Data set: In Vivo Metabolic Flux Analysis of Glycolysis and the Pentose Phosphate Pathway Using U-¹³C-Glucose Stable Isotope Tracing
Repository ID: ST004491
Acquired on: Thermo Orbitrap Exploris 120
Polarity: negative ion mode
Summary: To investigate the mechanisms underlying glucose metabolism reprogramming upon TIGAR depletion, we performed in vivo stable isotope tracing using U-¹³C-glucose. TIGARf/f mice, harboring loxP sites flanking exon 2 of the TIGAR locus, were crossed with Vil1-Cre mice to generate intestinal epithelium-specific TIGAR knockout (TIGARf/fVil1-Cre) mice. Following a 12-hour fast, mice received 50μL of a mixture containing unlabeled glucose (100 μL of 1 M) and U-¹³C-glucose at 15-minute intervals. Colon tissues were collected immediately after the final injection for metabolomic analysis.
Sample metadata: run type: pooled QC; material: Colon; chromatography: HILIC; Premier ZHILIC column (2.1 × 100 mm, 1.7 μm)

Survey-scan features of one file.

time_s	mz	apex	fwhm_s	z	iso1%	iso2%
348	708.033	4.6e4	2	-	-	-
348	566.109	4.4e4	2	-	-	-
348	498.940	4.1e4	2	-	-	-
348	686.051	3.6e4	2	-	-	-
348	514.913	3.3e4	2	-	-	-
348	476.958	3.2e4	2	-	-	-
348	849.055	2.4e4	2	-	-	-
348	458.947	2.3e4	4	-	-	-
348	579.073	2.1e5	2	-	-	-
348	408.991	1.3e5	2	-	-	-
348	749.094	9.6e4	2	-	-	-
348	571.045	7.5e4	2	-	-	-
348	651.117	6.4e4	2	-	-	-
348	601.054	4.0e4	2	-	-	-
348	792.134	3.1e4	2	-	-	-
348	923.298	2.8e4	5	-	-	-
348	410.955	2.7e4	2	-	-	-
348	446.976	2.1e4	2	-	-	-
349	685.005	1.4e5	2	-	-	-
349	715.016	1.3e5	2	-	-	-
349	604.069	1.1e5	6	1	22	-
349	663.024	1.1e5	2	-	-	-
349	583.701	7.0e4	4	-	-	-
349	730.990	6.9e4	3	-	-	-
349	1033.133	6.2e4	2	-	-	-
349	700.979	5.3e4	3	-	-	-
349	765.067	4.8e4	4	-	-	-
349	716.061	4.0e4	2	-	-	-
349	466.935	3.2e4	3	-	-	-
349	611.145	3.2e4	12	-	-	-
349	752.971	2.9e4	2	-	-	-
349	390.959	2.8e4	2	-	-	-
349	738.044	2.8e4	2	-	-	-
349	543.056	2.1e4	10	-	-	-
349	506.967	2.0e4	3	-	-	-
349	693.034	2.7e5	2	-	-	-
349	544.935	1.8e5	3	1	15	-
349	560.910	1.5e5	3	1	9	14
349	830.024	1.2e5	2	1	34	-
349	565.996	1.2e5	3	-	-	-
